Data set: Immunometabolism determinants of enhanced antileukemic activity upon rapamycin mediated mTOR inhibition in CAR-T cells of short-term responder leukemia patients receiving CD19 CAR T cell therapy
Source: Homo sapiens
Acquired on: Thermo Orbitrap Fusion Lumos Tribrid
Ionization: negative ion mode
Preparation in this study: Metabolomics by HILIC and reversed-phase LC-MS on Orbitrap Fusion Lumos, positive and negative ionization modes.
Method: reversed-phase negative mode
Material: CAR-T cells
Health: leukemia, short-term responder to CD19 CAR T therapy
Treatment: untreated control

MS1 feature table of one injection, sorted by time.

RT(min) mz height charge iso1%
2.36 163.8470 1.5e5 - -
2.36 219.8626 1.2e5 - -
2.36 187.8737 8.7e4 - -
2.36 174.8872 8.2e4 - -
2.36 126.8810 7.6e4 - -
2.36 231.8634 7.4e4 - -
2.37 203.8444 1.1e5 - -
2.37 199.8991 9.1e4 - -
2.39 157.8631 2.8e5 - -
2.39 135.9021 2.4e5 - -
2.39 119.9075 1.4e5 - -
2.39 132.9235 1.3e5 - -
2.39 122.8942 7.5e4 - -
2.39 189.8703 7.3e4 - -
2.40 154.9283 1.1e5 - -
2.41 144.9235 2.6e5 - -
2.41 275.0098 1.4e5 - -
2.41 284.0255 1.3e5 - -
2.42 276.0175 1.2e5 - -
2.42 773.1978 1.1e5 1 40
2.42 137.8991 7.9e4 - -
2.43 115.9208 3.1e5 - -
2.43 129.9364 1.4e5 - -
2.44 665.1839 8.6e4 1 27
2.47 180.8998 1.7e5 - -
2.48 233.9309 2.4e5 - -
2.48 146.9235 1.1e5 - -
2.48 209.9268 9.3e4 - -
2.51 229.8743 1.5e5 - -
2.51 130.0510 1.4e5 - -
2.51 420.8414 1.3e5 - -
2.51 136.9098 9.3e4 - -
2.52 352.8538 3.4e5 - -
2.54 275.8797 1.0e5 - -
2.57 192.9289 1.6e5 - -
2.57 170.8710 1.1e5 - -
2.57 101.9411 9.1e4 - -
2.57 205.9358 7.4e4 - -
2.60 164.9274 9.3e4 - -
2.60 172.8679 7.2e4 - -
2.62 190.8885 7.7e4 - -
2.63 284.0255 1.9e5 1 10
2.63 276.0175 1.6e5 1 9
2.63 275.0098 1.2e5 - -
2.64 173.9262 1.7e5 - -
2.69 321.0495 4.1e5 1 12
2.73 285.9085 1.8e5 - -
2.73 303.9137 1.1e5 - -
2.75 118.9269 1.1e5 - -
2.78 218.0670 1.6e5 1 10
2.82 161.0456 1.6e5 - -
2.82 307.8562 1.5e5 - -
2.86 257.9136 1.2e5 - -
3.03 239.9030 2.9e5 - -
3.06 281.9499 8.9e4 - -
3.08 235.9441 8.8e4 - -
3.11 371.9009 1.0e5 - -
3.12 335.0611 7.8e4 - -
3.96 158.9786 2.0e5 - -
4.30 146.9387 4.5e5 - -
4.48 190.9285 7.4e5 - -
4.59 315.8640 1.1e5 - -
4.66 102.9488 9.4e4 - -
4.80 334.9114 8.0e4 - -
4.81 178.9779 1.3e5 - -
4.81 258.9157 1.0e5 - -
4.93 248.9188 1.4e5 - -
4.95 242.9435 1.1e5 - -
5.19 300.9767 1.4e5 - -
5.19 359.9800 7.4e4 - -
5.21 290.9479 1.2e5 - -
5.21 378.9926 9.2e4 - -
5.22 313.0061 8.8e4 - -
5.22 292.9450 8.3e4 - -
5.23 301.0501 1.9e5 - -
5.23 387.0007 1.1e5 - -
5.24 356.0031 1.4e5 1 17
5.25 421.1273 1.2e5 1 21
5.25 544.0674 9.3e4 - -
5.25 254.0077 8.1e4 - -
5.26 181.0701 1.4e5 - -
5.26 352.0087 1.2e5 1 19
5.27 439.0902 7.0e5 1 24
5.27 476.0798 6.5e5 1 23
5.27 295.0330 4.4e5 1 10
5.27 353.1394 4.4e5 1 18
5.27 386.0845 4.2e5 1 16
5.27 567.2031 2.5e5 1 28
5.27 447.1267 2.2e5 1 21
5.27 266.0076 2.0e5 1 14
5.27 559.1669 2.0e5 1 30
5.27 499.0692 2.0e5 1 25
5.27 586.1281 1.9e5 1 26
5.27 291.0186 1.8e5 1 13
5.27 148.0485 1.8e5 1 10
5.27 355.1155 1.6e5 - -
5.27 664.1446 1.5e5 1 35
5.27 507.0774 1.5e5 1 26
5.27 420.0463 1.4e5 - -
5.27 247.9976 1.3e5 1 15
5.27 399.1324 1.3e5 - -
5.27 317.0181 1.3e5 - -
5.27 141.9126 1.2e5 - -
5.27 618.1390 1.2e5 - -
5.27 714.2382 1.0e5 - -
5.27 506.1612 1.0e5 1 31
5.27 369.0373 9.6e4 - -
5.27 687.2803 9.5e4 1 40
5.27 393.0847 8.6e4 1 21
5.27 595.1545 8.1e4 - -
5.27 627.1549 8.0e4 1 39
5.27 281.0439 8.0e4 - -
5.27 308.9849 8.0e4 - -
5.27 401.1211 7.6e4 1 21
5.27 384.0689 7.6e4 - -
5.27 312.0085 7.5e4 - -
5.28 421.0535 2.9e5 1 18
5.28 279.0553 1.6e5 1 18
5.28 715.2316 1.4e5 - -
5.28 415.1102 1.4e5 1 22
5.28 619.1454 1.0e5 - -
5.28 363.0205 1.0e5 - -
5.28 251.9920 7.8e4 - -
5.29 309.9977 4.3e5 - -
5.29 123.9464 2.3e5 - -
5.29 103.9203 1.4e5 - -
5.29 498.0620 1.2e5 - -
5.29 437.0950 7.3e4 - -
5.30 311.0053 7.1e5 - -
5.30 164.0718 1.0e5 - -
5.31 223.0337 1.7e5 1 8
5.32 368.9957 1.2e5 - -
5.32 318.0174 1.1e5 - -
5.43 219.8455 1.1e5 - -
5.43 265.8509 8.2e4 - -
5.47 135.9021 7.3e4 - -
5.51 217.8656 1.8e5 - -
5.51 125.8732 9.6e4 - -
5.51 303.9137 7.6e4 - -
5.52 215.8685 2.8e5 - -
5.52 236.9290 1.1e5 - -
5.52 227.8945 9.8e4 - -
5.54 197.9025 7.2e4 - -
5.54 352.8537 1.5e5 - -
5.58 225.8974 3.0e5 - -
5.63 192.9289 9.0e4 - -
5.67 195.8111 2.0e5 - -
5.67 199.8050 1.2e5 - -
5.70 205.8398 3.4e5 - -
5.70 207.8368 3.3e5 - -
5.70 197.8081 2.6e5 - -
5.70 209.8338 1.1e5 - -
5.70 315.8640 9.5e4 1 10
5.74 307.8562 1.0e5 - -
5.78 371.9009 8.3e4 - -
5.80 239.9030 2.4e5 - -
5.80 180.8998 1.3e5 - -
5.80 257.9135 1.0e5 - -
5.80 142.9466 9.9e4 - -
5.91 229.8743 9.0e4 - -
6.24 285.9085 1.5e5 - -
6.25 158.9787 2.2e5 - -
6.29 145.9309 4.3e5 1 2
6.30 190.9285 7.5e5 - -
6.30 158.9787 2.2e5 - -
6.44 102.9489 1.0e5 - -
6.65 158.9787 2.1e5 - -
6.76 158.9787 2.1e5 - -
6.89 158.9787 2.2e5 - -
6.95 114.9516 1.4e5 - -
7.09 158.9787 2.1e5 - -
7.34 158.9787 2.2e5 - -
7.35 395.1153 1.7e5 - -
7.37 158.9787 2.2e5 - -
7.38 237.0962 1.6e5 1 14
7.39 328.1314 1.0e5 - -
7.42 327.1280 6.8e5 - -
7.45 165.0751 4.0e5 - -
7.70 158.9787 2.1e5 - -
7.99 172.9373 1.8e5 - -
7.99 114.9516 1.6e5 - -
8.06 196.9412 2.6e5 - -
8.06 142.9466 1.1e5 - -
8.12 158.9787 2.2e5 - -
8.22 114.9516 1.6e5 - -
8.23 170.9416 3.1e5 - -
8.33 199.9363 1.6e5 - -
8.34 200.9332 1.8e5 - -
8.34 188.9077 1.5e5 - -
8.34 154.9467 8.8e4 - -
8.38 231.9318 1.8e5 - -
8.40 266.9237 7.3e4 - -
8.42 197.9403 2.4e5 - -
8.51 334.9114 1.1e5 - -
8.51 751.2332 8.4e4 2 73
8.55 114.9516 1.5e5 - -
8.56 994.3133 1.9e5 2 74
8.56 171.0276 9.4e4 - -
8.62 158.9787 2.3e5 - -
8.62 248.9188 2.0e5 - -
8.63 247.9625 8.3e4 - -
8.71 432.1084 1.9e5 1 19
8.71 306.0768 1.0e5 1 10
8.78 232.0286 5.4e5 1 9
8.79 256.9552 7.7e4 - -
8.81 258.9157 1.1e5 - -
8.82 172.8680 7.7e4 - -
8.89 286.0909 1.1e5 - -
8.92 706.1367 1.7e5 1 27
8.95 146.9612 7.4e4 - -
8.97 230.9560 1.2e5 - -
8.97 394.8907 7.5e4 - -
8.98 326.9034 8.4e4 - -
8.99 180.9735 4.9e5 - -
8.99 206.9727 1.8e5 - -
9.00 242.9435 1.2e5 - -
9.00 248.9605 1.2e5 - -
9.00 126.8811 7.4e4 - -
9.00 152.9786 7.3e4 - -
9.01 146.9387 4.3e5 - -
9.02 170.8710 1.2e5 - -
9.06 160.8422 3.8e5 - -
9.06 162.8392 3.5e5 - -
9.06 164.8362 1.2e5 - -
9.06 152.1166 8.1e4 - -
9.07 257.8192 1.8e5 - -
9.07 255.8222 1.7e5 - -
9.07 309.0277 9.5e4 - -
9.07 173.0456 9.5e4 - -
9.07 318.9830 1.1e5 - -
9.07 363.9807 9.7e4 - -
9.07 303.0106 7.6e4 - -
9.07 326.9909 7.3e4 - -
9.08 133.0601 1.3e5 - -
9.08 248.9747 1.2e5 - -
9.08 267.0398 8.6e4 - -
9.09 242.9639 8.3e4 - -
9.09 207.0057 8.3e4 - -
9.10 371.1590 1.4e5 - -
9.12 552.1027 6.9e5 1 36
9.12 363.0787 5.5e5 1 27
9.12 355.0572 4.4e5 - -
9.12 172.0494 4.3e5 - -
9.12 392.0372 3.6e5 - -
9.12 105.0742 3.1e5 - -
9.12 543.1547 2.0e5 - -
9.12 361.0642 1.8e5 - -
9.12 570.0661 1.7e5 1 38
9.12 189.0266 1.5e5 - -
9.12 562.0581 1.3e5 1 33
9.12 236.0486 9.4e4 - -
9.12 593.0561 8.7e4 - -
9.12 546.0877 8.6e4 - -
9.12 501.1673 8.3e4 - -
9.12 203.0825 7.9e4 - -
9.12 185.0066 7.7e4 - -
9.13 324.1276 4.6e5 - -
9.13 359.0688 4.0e5 - -
9.13 327.1070 3.1e5 - -
9.13 133.0602 3.1e5 - -
9.13 346.1095 3.0e5 - -
9.13 233.9933 2.4e5 - -
9.13 537.1378 2.2e5 - -
9.13 561.1179 2.1e5 - -
9.13 149.0649 1.8e5 - -
9.13 529.1172 1.8e5 - -
9.13 269.9700 1.7e5 - -
9.13 493.1741 1.6e5 - -
9.13 364.0722 1.4e5 - -
9.13 291.0231 1.4e5 - -
9.13 352.0661 1.3e5 - -
9.13 340.0924 1.3e5 - -
9.13 131.0350 1.2e5 - -
9.13 233.0042 1.2e5 - -
9.13 575.0920 1.1e5 - -
9.13 215.0412 1.0e5 - -
9.13 748.1446 9.7e4 - -
9.13 267.0098 9.4e4 - -
9.13 508.1385 9.1e4 - -
9.13 153.0848 8.8e4 - -
9.13 551.0989 8.6e4 - -
9.13 202.9973 8.6e4 - -
9.13 766.1086 8.5e4 1 64
9.13 166.0510 7.8e4 - -
9.13 742.1300 7.8e4 - -
9.13 744.1266 7.6e4 - -
9.13 528.1249 7.5e4 - -
9.13 175.0569 7.4e4 - -
9.13 271.9671 7.3e4 - -
9.13 555.1049 7.3e4 - -
9.14 354.0653 3.5e5 1 28
9.14 152.0739 2.0e5 - -
9.14 132.8679 1.7e5 - -
9.14 187.0474 1.4e5 - -
9.14 559.1207 1.4e5 - -
9.14 726.1619 1.4e5 1 21
9.14 394.0342 1.0e5 - -
9.14 249.0477 9.9e4 - -
9.14 385.0655 9.1e4 - -
9.14 129.0194 8.9e4 - -
9.14 235.0034 8.5e4 - -
9.14 296.9610 8.5e4 - -
9.14 149.0941 8.3e4 - -
9.15 311.9126 6.9e5 - -
9.15 209.0293 5.5e5 - -
9.15 211.0264 1.8e5 - -
9.15 271.0296 1.4e5 - -
9.15 291.9989 1.3e5 - -
9.15 368.0914 1.1e5 - -
9.15 252.9953 1.1e5 - -
9.15 258.0073 9.2e4 - -
9.16 275.9356 6.7e5 - -
9.16 313.9095 6.6e5 - -
9.16 277.9326 4.3e5 - -
9.16 315.9065 2.0e5 - -
9.16 414.0193 1.5e5 1 21
9.16 583.1003 1.3e5 - -
9.16 219.0457 1.2e5 - -
9.16 257.0078 1.1e5 - -
9.16 565.1367 9.7e4 - -
9.16 260.0034 7.8e4 - -
9.17 250.9956 6.9e5 - -
9.17 240.9668 2.8e5 - -
9.17 424.0481 1.6e5 - -
9.17 335.9471 1.3e5 - -
9.17 455.0458 7.7e4 - -
9.17 279.9296 7.3e4 - -
9.17 293.9981 7.3e4 - -
9.18 241.0403 6.5e5 - -
9.18 235.0232 3.5e5 - -
9.18 345.9757 1.5e5 - -
9.18 231.0110 1.4e5 - -
9.18 285.9644 1.4e5 - -
9.18 267.9983 1.0e5 - -
9.18 308.9860 1.0e5 - -
9.19 318.9831 1.1e5 - -
9.19 303.0107 8.1e4 - -
9.20 164.8362 1.3e5 - -
9.20 309.0278 9.7e4 - -
9.21 160.8422 4.3e5 - -
9.21 162.8392 3.8e5 - -
9.22 255.8222 1.7e5 - -
9.22 257.8192 1.6e5 - -
9.27 170.9416 2.5e5 - -
9.27 172.9372 1.5e5 - -
9.28 197.9402 1.9e5 - -
9.29 181.0507 1.7e5 1 10
9.29 188.9076 9.9e4 - -
9.33 342.0878 3.6e5 1 13
9.34 134.0473 1.7e5 - -
9.34 332.0591 9.1e4 - -
9.37 190.9285 7.4e5 - -
9.37 207.8367 1.8e5 - -
9.37 248.9188 1.6e5 - -
9.37 114.9516 1.2e5 - -
9.37 134.8654 1.1e5 - -
9.37 142.9466 8.9e4 - -
9.37 154.9466 7.4e4 - -
9.38 196.9411 2.0e5 - -
9.38 200.9332 1.5e5 - -
9.38 199.9363 1.3e5 - -
9.38 334.9113 8.7e4 - -
9.38 152.9786 7.4e4 - -
9.42 180.9734 4.9e5 - -
9.46 206.1016 1.1e5 1 10
9.48 172.8679 7.7e4 - -
9.49 230.9559 1.2e5 - -
9.51 126.8810 8.0e4 - -
9.52 145.0507 3.4e5 1 8
9.52 256.9551 8.3e4 - -
9.54 187.0613 1.5e5 - -
9.55 215.8685 2.1e5 - -
9.55 205.8397 1.8e5 - -
9.55 189.0769 7.4e4 - -
9.56 178.9778 1.3e5 - -
9.56 190.0544 2.0e5 1 10
9.56 440.1325 1.9e5 1 24
9.62 387.0253 3.3e5 1 14
9.62 206.9726 2.1e5 - -
9.62 404.0157 9.1e4 - -
9.64 248.0057 8.0e4 - -
9.73 231.0875 1.3e5 1 11
9.84 171.0122 3.5e5 1 9
9.85 129.0557 4.9e5 1 7
9.86 164.8362 1.0e5 - -
9.88 213.0767 9.3e4 - -
9.94 146.9386 4.6e5 - -
9.95 180.8997 1.2e5 - -
9.96 243.0873 1.2e5 1 14
9.99 201.0768 2.8e5 - -
10.00 102.9488 1.0e5 - -
10.00 170.8709 1.2e5 - -
10.01 134.0612 1.1e5 - -
10.05 203.0924 1.5e5 - -
10.05 303.9136 8.7e4 - -
10.08 123.9464 8.6e4 - -
10.09 159.0663 6.1e5 1 9
10.09 181.0483 8.0e4 - -
10.10 326.9034 8.9e4 - -
10.13 258.9157 1.1e5 - -
